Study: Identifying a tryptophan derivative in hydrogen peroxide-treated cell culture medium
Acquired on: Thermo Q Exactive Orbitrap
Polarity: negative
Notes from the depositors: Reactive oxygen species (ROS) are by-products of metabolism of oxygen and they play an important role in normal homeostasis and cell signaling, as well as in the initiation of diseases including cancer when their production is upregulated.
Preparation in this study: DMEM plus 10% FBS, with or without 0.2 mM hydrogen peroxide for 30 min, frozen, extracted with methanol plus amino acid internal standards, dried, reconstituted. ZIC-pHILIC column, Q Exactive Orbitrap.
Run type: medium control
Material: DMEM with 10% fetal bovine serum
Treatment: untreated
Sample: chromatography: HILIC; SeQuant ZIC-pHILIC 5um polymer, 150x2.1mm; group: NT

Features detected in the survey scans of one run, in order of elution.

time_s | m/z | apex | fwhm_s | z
501 | 116.9585 | 4.1e4 | 189 | -
501 | 143.0353 | 2.7e4 | 15 | -
501 | 147.0303 | 2.6e4 | 22 | -
502 | 242.0780 | 7.6e4 | 14 | -
502 | 156.9421 | 7.6e4 | 40 | -
502 | 243.0751 | 7.1e4 | 15 | -
502 | 256.0594 | 4.1e4 | 19 | -
502 | 235.0721 | 3.1e4 | 31 | -
502 | 224.8031 | 2.4e4 | 19 | -
504 | 151.0252 | 5.3e4 | 17 | -
504 | 150.9371 | 2.3e4 | 60 | -
506 | 149.0460 | 1.3e5 | 8 | -
506 | 188.9386 | 7.6e4 | 57 | -
506 | 166.9565 | 5.8e4 | 63 | -
506 | 194.9052 | 4.1e4 | 60 | -
506 | 171.0403 | 2.6e4 | 27 | -
508 | 174.9540 | 1.6e5 | 64 | -
508 | 194.9392 | 1.5e5 | 63 | -
508 | 310.9022 | 1.1e5 | 37 | 1
508 | 162.9592 | 8.5e4 | 58 | -
508 | 91.0389 | 5.2e4 | 11 | -
508 | 243.0621 | 5.1e4 | 14 | -
508 | 228.9315 | 4.9e4 | 38 | -
508 | 116.9275 | 4.2e4 | 56 | -
508 | 206.0463 | 3.9e4 | 82 | -
508 | 234.9321 | 3.9e4 | 40 | -
508 | 234.9212 | 3.6e4 | 44 | -
508 | 244.0591 | 2.7e4 | 15 | -
508 | 204.9127 | 2.5e4 | 57 | -
509 | 106.0596 | 8.4e4 | 32 | -
509 | 107.0552 | 3.1e4 | 47 | -
511 | 140.9646 | 3.6e4 | 42 | -
511 | 179.0568 | 3.0e4 | 12 | -
512 | 184.9672 | 4.1e4 | 36 | -
513 | 187.0967 | 6.5e4 | 14 | -
513 | 180.0329 | 6.1e4 | 21 | -
513 | 292.8916 | 5.7e4 | 35 | -
513 | 233.9240 | 5.4e4 | 34 | -
513 | 185.0827 | 5.2e4 | 43 | -
513 | 156.9541 | 4.9e4 | 53 | -
513 | 143.0353 | 3.7e4 | 11 | -
515 | 157.0511 | 2.2e5 | 23 | -
515 | 134.9721 | 1.1e5 | 61 | -
515 | 125.0346 | 5.7e4 | 55 | -
515 | 152.9949 | 4.9e4 | 27 | -
515 | 187.0730 | 3.3e4 | 63 | -
515 | 222.9145 | 3.3e4 | 30 | -
515 | 107.0150 | 2.9e4 | 32 | -
516 | 122.9665 | 7.1e4 | 71 | -
516 | 184.0623 | 5.6e4 | 23 | -
517 | 144.9745 | 1.0e5 | 405 | -
517 | 91.0389 | 4.9e4 | 11 | -
517 | 172.0232 | 4.3e4 | 15 | -
520 | 94.9631 | 5.9e4 | 11 | -
521 | 250.0365 | 2.4e4 | 67 | -
523 | 179.0342 | 5.8e4 | 25 | -
524 | 149.0459 | 1.4e5 | 20 | -
524 | 84.0192 | 6.7e4 | 22 | -
524 | 119.0350 | 2.6e4 | 9 | -
524 | 233.0776 | 2.6e4 | 16 | -
524 | 135.0441 | 2.4e4 | 39 | -
524 | 358.8807 | 2.4e4 | 58 | -
525 | 232.0646 | 8.1e4 | 46 | -
525 | 158.0544 | 2.6e4 | 42 | -
525 | 132.0291 | 2.4e4 | 11 | -
525 | 236.0717 | 2.4e4 | 45 | -
527 | 290.0370 | 1.6e5 | 20 | -
527 | 154.0864 | 1.1e5 | 59 | 1
527 | 200.0534 | 2.8e4 | 14 | -
528 | 174.0614 | 4.1e4 | 17 | -
528 | 234.0412 | 2.6e4 | 15 | -
528 | 157.0902 | 2.5e4 | 56 | -
529 | 116.0931 | 1.5e5 | 8 | -
529 | 190.0390 | 3.3e4 | 8 | -
530 | 255.1325 | 8.1e4 | 14 | -
532 | 121.0284 | 7.7e4 | 40 | -
532 | 156.0632 | 6.9e4 | 17 | -
532 | 91.0389 | 5.3e4 | 12 | -
532 | 146.9650 | 3.9e4 | 38 | -
532 | 262.0285 | 3.6e4 | 18 | -
533 | 121.0811 | 4.3e4 | 16 | -
533 | 198.9797 | 3.6e4 | 24 | -
534 | 116.0475 | 1.5e5 | 12 | -
538 | 283.0818 | 1.6e5 | 15 | 1
538 | 282.0845 | 1.4e5 | 16 | -
540 | 157.0511 | 2.3e5 | 36 | -
540 | 171.0669 | 2.2e5 | 56 | -
540 | 90.0087 | 1.5e5 | 13 | -
540 | 149.0460 | 1.5e5 | 14 | -
540 | 161.0461 | 8.8e4 | 27 | -
540 | 160.0620 | 8.0e4 | 36 | -
540 | 191.0931 | 7.0e4 | 42 | -
540 | 106.0602 | 6.2e4 | 29 | -
540 | 185.0828 | 5.1e4 | 18 | -
540 | 176.0570 | 3.7e4 | 45 | -
540 | 107.0155 | 2.7e4 | 11 | -
540 | 335.1001 | 2.6e4 | 17 | -
541 | 106.0203 | 7.6e4 | 7 | -
541 | 94.9627 | 7.5e4 | 42 | -
541 | 184.0623 | 6.0e4 | 36 | -
541 | 179.0568 | 2.8e4 | 23 | -
543 | 289.0182 | 3.1e4 | 13 | -
546 | 132.0292 | 2.8e4 | 24 | -
547 | 111.0189 | 1.7e5 | 33 | -
547 | 288.0214 | 3.8e4 | 13 | -
548 | 119.0654 | 2.5e4 | 14 | -
551 | 242.0408 | 1.1e5 | 31 | -
551 | 156.0769 | 2.5e4 | 17 | -
551 | 115.0292 | 2.4e4 | 37 | -
552 | 119.0490 | 4.0e4 | 5 | -
552 | 151.0617 | 3.9e4 | 14 | -
554 | 255.0998 | 4.2e4 | 16 | -
554 | 358.0036 | 2.6e4 | 27 | -
555 | 242.0796 | 3.9e4 | 17 | -
556 | 405.1048 | 9.1e4 | 19 | -
556 | 105.0183 | 8.0e4 | 31 | -
556 | 212.0230 | 4.2e4 | 14 | -
558 | 391.1551 | 9.2e4 | 18 | -
558 | 180.1108 | 9.2e4 | 14 | 1
558 | 355.0359 | 7.7e4 | 16 | -
558 | 203.0513 | 7.1e4 | 22 | 1
558 | 151.0601 | 6.5e4 | 14 | -
558 | 210.0780 | 6.1e4 | 30 | -
558 | 228.0888 | 6.1e4 | 17 | -
558 | 201.0777 | 5.9e4 | 16 | -
558 | 185.0826 | 4.8e4 | 9 | -
558 | 218.0220 | 4.5e4 | 23 | -
558 | 196.0623 | 4.0e4 | 16 | -
558 | 155.0355 | 3.6e4 | 26 | -
558 | 413.9990 | 2.9e4 | 16 | -
558 | 159.0304 | 2.8e4 | 25 | -
558 | 219.0883 | 2.5e4 | 44 | -
560 | 189.0776 | 1.4e5 | 60 | -
560 | 160.0507 | 7.9e4 | 18 | -
560 | 117.0196 | 7.3e4 | 17 | -
560 | 161.0461 | 7.1e4 | 7 | -
560 | 137.0459 | 6.0e4 | 22 | -
560 | 166.0613 | 5.6e4 | 17 | -
560 | 120.0193 | 4.9e4 | 13 | -
560 | 96.9837 | 4.8e4 | 234 | -
560 | 143.0354 | 3.5e4 | 29 | -
560 | 142.0401 | 3.4e4 | 17 | -
560 | 170.0465 | 2.9e4 | 25 | -
560 | 119.0352 | 2.8e4 | 37 | -
560 | 205.0726 | 2.8e4 | 79 | -
560 | 180.1978 | 2.7e4 | 16 | -
560 | 335.9025 | 2.4e4 | 33 | -
561 | 68.0130 | 2.2e5 | 6 | -
561 | 149.0460 | 1.6e5 | 30 | -
561 | 107.0240 | 1.4e5 | 37 | -
561 | 115.0520 | 7.5e4 | 14 | -
561 | 119.0492 | 6.9e4 | 17 | -
561 | 104.0244 | 6.2e4 | 9 | -
561 | 152.0456 | 5.9e4 | 30 | -
561 | 67.0290 | 5.1e4 | 18 | -
561 | 135.0301 | 4.5e4 | 22 | -
561 | 147.0304 | 4.2e4 | 18 | -
561 | 178.0615 | 3.7e4 | 16 | -
561 | 179.0568 | 3.6e4 | 18 | -
561 | 146.0463 | 2.7e4 | 12 | -
561 | 168.0770 | 2.6e4 | 29 | -
561 | 172.0698 | 2.5e4 | 21 | -
561 | 182.0466 | 2.3e4 | 24 | -
562 | 364.0596 | 2.4e5 | 16 | 1
562 | 189.0898 | 1.8e5 | 17 | -
562 | 361.1410 | 1.8e5 | 13 | 1
562 | 432.0096 | 9.4e4 | 17 | -
562 | 170.9961 | 7.7e4 | 126 | -
562 | 371.1682 | 6.8e4 | 12 | -
562 | 399.0969 | 6.8e4 | 16 | -
562 | 586.1805 | 4.2e4 | 14 | -
562 | 220.0462 | 3.8e4 | 22 | -
562 | 247.1064 | 3.6e4 | 16 | -
562 | 415.1322 | 3.5e4 | 21 | -
562 | 403.1773 | 2.8e4 | 13 | -
564 | 163.0392 | 1.3e5 | 17 | -
564 | 181.0632 | 7.6e4 | 17 | -
564 | 91.0389 | 6.7e4 | 25 | -
564 | 236.0238 | 6.1e4 | 21 | -
564 | 94.9918 | 4.9e4 | 204 | -
564 | 265.0442 | 4.7e4 | 19 | -
564 | 205.0823 | 3.3e4 | 17 | -
564 | 68.3499 | 2.9e4 | 13 | -
564 | 596.2067 | 2.5e4 | 14 | -
565 | 180.1090 | 1.4e5 | 18 | -
565 | 190.1401 | 2.6e4 | 14 | -
567 | 212.0753 | 1.2e5 | 23 | -
567 | 401.1570 | 8.9e4 | 12 | 1
567 | 161.0462 | 7.3e4 | 15 | -
567 | 172.0973 | 3.3e4 | 14 | -
567 | 352.1471 | 3.1e4 | 18 | -
567 | 119.0352 | 2.7e4 | 13 | -
568 | 342.1197 | 2.0e5 | 15 | 1
568 | 245.1141 | 5.2e4 | 19 | -
568 | 222.0405 | 2.8e4 | 16 | -
568 | 317.0944 | 2.4e4 | 10 | -
569 | 91.0389 | 5.4e4 | 6 | -
569 | 136.0394 | 3.0e4 | 25 | -
572 | 256.0593 | 5.1e4 | 16 | -
572 | 246.1112 | 3.8e4 | 13 | -
574 | 308.0131 | 3.6e4 | 14 | -
574 | 203.0683 | 2.3e4 | 27 | -
576 | 288.0493 | 2.3e5 | 21 | 1
576 | 287.0522 | 2.0e5 | 21 | 1
576 | 172.9156 | 2.7e4 | 13 | -
577 | 94.9966 | 7.7e4 | 12 | -
577 | 94.9631 | 7.1e4 | 10 | -
577 | 292.8917 | 4.2e4 | 23 | -
578 | 156.9421 | 7.1e4 | 24 | -
578 | 112.0160 | 5.1e4 | 18 | -
578 | 140.9646 | 3.6e4 | 26 | -
580 | 134.9721 | 9.1e4 | 19 | -
580 | 188.9387 | 5.8e4 | 21 | -
580 | 122.9665 | 5.5e4 | 28 | -
580 | 228.9315 | 3.9e4 | 14 | -
580 | 174.9613 | 3.4e4 | 26 | -
581 | 194.9392 | 1.2e5 | 19 | -
581 | 310.9022 | 8.9e4 | 22 | -
581 | 162.9592 | 7.0e4 | 18 | -
581 | 173.0825 | 5.2e4 | 18 | -
581 | 156.9541 | 3.8e4 | 17 | -
581 | 234.9321 | 3.0e4 | 19 | -
581 | 572.0818 | 2.3e4 | 14 | -
582 | 573.0785 | 3.1e4 | 14 | -
584 | 166.9565 | 4.7e4 | 24 | -
584 | 222.9145 | 3.0e4 | 19 | -
585 | 139.0139 | 8.4e4 | 21 | -
585 | 308.9953 | 6.2e4 | 13 | -
585 | 218.0488 | 5.6e4 | 11 | -
585 | 155.9460 | 3.8e4 | 31 | -
585 | 114.9368 | 2.4e4 | 70 | -
587 | 105.9349 | 1.0e5 | 169 | -
587 | 267.0252 | 6.2e4 | 11 | -
587 | 140.0707 | 5.2e4 | 18 | -
587 | 107.9330 | 4.3e4 | 175 | -
587 | 334.9918 | 3.7e4 | 11 | -
587 | 239.0034 | 2.6e4 | 14 | -
588 | 326.0917 | 1.6e5 | 11 | 1
588 | 384.1120 | 8.7e4 | 13 | -
588 | 94.9962 | 8.0e4 | 26 | -
588 | 385.1089 | 5.2e4 | 15 | -
588 | 383.1149 | 3.9e4 | 15 | -
590 | 96.9763 | 2.2e5 | 158 | -
590 | 74.9927 | 8.7e4 | 133 | 1
590 | 419.0089 | 4.5e4 | 10 | -
591 | 344.1023 | 1.2e5 | 9 | -
591 | 321.0894 | 1.1e5 | 11 | -
591 | 167.0202 | 1.1e5 | 12 | -
591 | 165.0185 | 1.0e5 | 119 | -
591 | 320.0923 | 9.0e4 | 11 | -
591 | 305.0451 | 8.8e4 | 35 | -
591 | 242.0516 | 7.9e4 | 12 | -
591 | 415.9816 | 7.4e4 | 12 | -
591 | 163.9988 | 4.2e4 | 12 | -
591 | 113.0233 | 3.3e4 | 20 | -
592 | 91.0390 | 5.9e4 | 39 | -
592 | 187.0620 | 5.0e4 | 13 | -
592 | 270.0031 | 4.9e4 | 13 | -
592 | 359.9862 | 2.4e4 | 14 | -
594 | 204.0306 | 1.3e5 | 12 | -
594 | 339.0028 | 6.5e4 | 11 | 1
594 | 226.0128 | 4.1e4 | 13 | -
594 | 199.0007 | 3.2e4 | 11 | -
594 | 145.0609 | 3.1e4 | 12 | -
595 | 211.0008 | 2.4e5 | 10 | 1
595 | 351.0669 | 1.9e5 | 9 | 1
595 | 248.0209 | 1.2e5 | 13 | -
595 | 170.0517 | 6.1e4 | 10 | -
595 | 329.0848 | 4.7e4 | 8 | -
595 | 165.0349 | 3.2e4 | 10 | -
595 | 219.9958 | 2.7e4 | 12 | -
595 | 373.0489 | 2.6e4 | 8 | -
595 | 169.9886 | 2.4e4 | 12 | -
596 | 123.9010 | 2.5e5 | 94 | -
596 | 186.0199 | 1.9e5 | 12 | -
596 | 90.0087 | 1.3e5 | 16 | -
596 | 149.0460 | 1.2e5 | 24 | -
596 | 100.0393 | 7.6e4 | 15 | -
596 | 165.0372 | 3.8e4 | 10 | -
596 | 203.0933 | 3.5e4 | 21 | -
596 | 135.0301 | 3.4e4 | 21 | -
596 | 110.9747 | 2.9e4 | 25 | -
596 | 149.0142 | 2.4e4 | 10 | -
597 | 157.0511 | 1.8e5 | 19 | -
597 | 159.0668 | 1.6e5 | 24 | -
597 | 189.0776 | 9.2e4 | 19 | -
597 | 190.0728 | 7.7e4 | 24 | -
597 | 173.0825 | 7.2e4 | 20 | -
597 | 187.0619 | 6.0e4 | 11 | -
597 | 106.0597 | 5.9e4 | 16 | -
597 | 125.8980 | 5.6e4 | 95 | -
597 | 299.9024 | 4.4e4 | 5 | -
597 | 297.9055 | 3.8e4 | 5 | -
597 | 173.0462 | 3.8e4 | 29 | -
597 | 93.0084 | 3.8e4 | 28 | -
597 | 102.0550 | 3.7e4 | 179 | -
600 | 221.9969 | 1.5e5 | 8 | -
600 | 173.8304 | 1.1e5 | 5 | -
600 | 223.9940 | 4.5e4 | 8 | -
600 | 200.0148 | 2.4e4 | 21 | -
601 | 161.0461 | 5.8e4 | 28 | -
601 | 196.0622 | 2.7e4 | 19 | -
603 | 176.8252 | 2.5e5 | 7 | -
603 | 115.0026 | 2.4e5 | 10 | -
603 | 106.0205 | 4.9e4 | 17 | -
603 | 185.0827 | 3.8e4 | 22 | -
603 | 171.8299 | 3.7e4 | 10 | -
603 | 178.8224 | 3.1e4 | 12 | -
603 | 152.9383 | 2.6e4 | 7 | -
604 | 167.8359 | 2.0e5 | 10 | -
604 | 169.8329 | 1.9e5 | 10 | -
604 | 171.8317 | 6.9e4 | 16 | -
604 | 175.8275 | 5.3e4 | 12 | -
606 | 174.8264 | 2.1e5 | 16 | -
606 | 197.8073 | 1.9e5 | 10 | -
606 | 195.8102 | 1.4e5 | 12 | -
606 | 160.8412 | 1.0e5 | 9 | -
606 | 217.0294 | 1.0e5 | 17 | -
606 | 268.9015 | 9.7e4 | 10 | -
606 | 162.8382 | 9.1e4 | 12 | -
606 | 199.8044 | 7.6e4 | 13 | -
606 | 141.0296 | 6.1e4 | 14 | -
606 | 270.8984 | 4.0e4 | 13 | -
606 | 164.8352 | 3.0e4 | 9 | -
606 | 135.8937 | 2.7e4 | 14 | -
607 | 132.9532 | 1.9e5 | 11 | -
607 | 134.8936 | 1.7e5 | 14 | -
607 | 74.9608 | 1.2e5 | 17 | -
607 | 338.0627 | 9.5e4 | 10 | -
607 | 179.0551 | 6.6e4 | 10 | -
607 | 161.0559 | 3.5e4 | 13 | -
607 | 340.0597 | 3.1e4 | 7 | -
607 | 119.9459 | 3.0e4 | 14 | -
607 | 186.0433 | 2.7e4 | 20 | -
607 | 252.8840 | 2.6e4 | 10 | -
607 | 245.1142 | 2.5e4 | 12 | -
609 | 287.9116 | 1.9e5 | 13 | 1
609 | 212.9280 | 1.4e5 | 13 | -
609 | 96.9861 | 1.3e5 | 9 | -
609 | 364.8896 | 1.2e5 | 11 | 1
609 | 175.0619 | 1.1e5 | 5 | -
609 | 97.9720 | 1.0e5 | 7 | -
609 | 150.8857 | 8.7e4 | 16 | -
609 | 326.0648 | 8.0e4 | 9 | -
609 | 233.9239 | 7.5e4 | 16 | -
609 | 131.0469 | 7.5e4 | 9 | -
609 | 136.8907 | 6.6e4 | 11 | -
609 | 290.0882 | 6.1e4 | 9 | -
609 | 189.0776 | 6.0e4 | 6 | -
609 | 161.0461 | 5.8e4 | 10 | -
609 | 363.0232 | 5.7e4 | 10 | -
609 | 155.9102 | 5.6e4 | 17 | -
609 | 268.8010 | 5.3e4 | 14 | -
609 | 187.0618 | 4.9e4 | 9 | -
609 | 157.9073 | 4.8e4 | 15 | -
609 | 335.9023 | 4.6e4 | 20 | -
609 | 107.0368 | 4.5e4 | 12 | -
609 | 154.8798 | 3.5e4 | 13 | -
609 | 266.8040 | 3.3e4 | 13 | -
609 | 310.9022 | 3.3e4 | 28 | -
609 | 414.8759 | 2.7e4 | 17 | -
609 | 206.1028 | 2.5e4 | 10 | -
609 | 328.0620 | 2.4e4 | 7 | -
610 | 329.9227 | 2.3e5 | 20 | -
610 | 331.9190 | 2.2e5 | 19 | -
610 | 316.0805 | 2.1e5 | 11 | 1
610 | 336.8986 | 2.0e5 | 20 | 1
610 | 285.1143 | 1.8e5 | 10 | -
610 | 287.0670 | 1.4e5 | 10 | -
610 | 286.0699 | 1.2e5 | 9 | -
610 | 130.0499 | 9.3e4 | 10 | -
610 | 152.8827 | 9.1e4 | 16 | -
610 | 254.1002 | 9.0e4 | 10 | -
610 | 236.1137 | 8.8e4 | 11 | -
610 | 236.0773 | 8.2e4 | 10 | -
610 | 384.0780 | 7.8e4 | 11 | -
610 | 390.8863 | 7.0e4 | 19 | 1
610 | 284.0492 | 6.8e4 | 13 | -
610 | 379.0952 | 6.1e4 | 13 | -
610 | 378.0980 | 5.7e4 | 13 | -
610 | 406.9026 | 5.1e4 | 15 | -
610 | 234.9212 | 5.1e4 | 17 | -
610 | 270.7982 | 4.5e4 | 11 | -
610 | 289.0641 | 4.4e4 | 9 | -
610 | 288.0667 | 4.3e4 | 7 | -
610 | 290.9059 | 4.1e4 | 14 | -
610 | 76.9578 | 4.0e4 | 20 | -
610 | 210.8418 | 3.8e4 | 13 | -
610 | 118.9507 | 3.4e4 | 19 | -
610 | 334.9131 | 3.3e4 | 19 | -
610 | 247.0402 | 3.0e4 | 19 | -
610 | 207.1000 | 2.8e4 | 10 | -
610 | 396.8655 | 2.8e4 | 16 | -
610 | 208.8448 | 2.4e4 | 16 | -
612 | 165.0396 | 1.4e5 | 10 | -
612 | 157.0358 | 5.9e4 | 12 | -
612 | 204.8248 | 4.0e4 | 13 | -
612 | 208.8786 | 3.5e4 | 17 | -
612 | 280.0178 | 2.9e4 | 13 | -
612 | 262.7839 | 2.5e4 | 12 | -
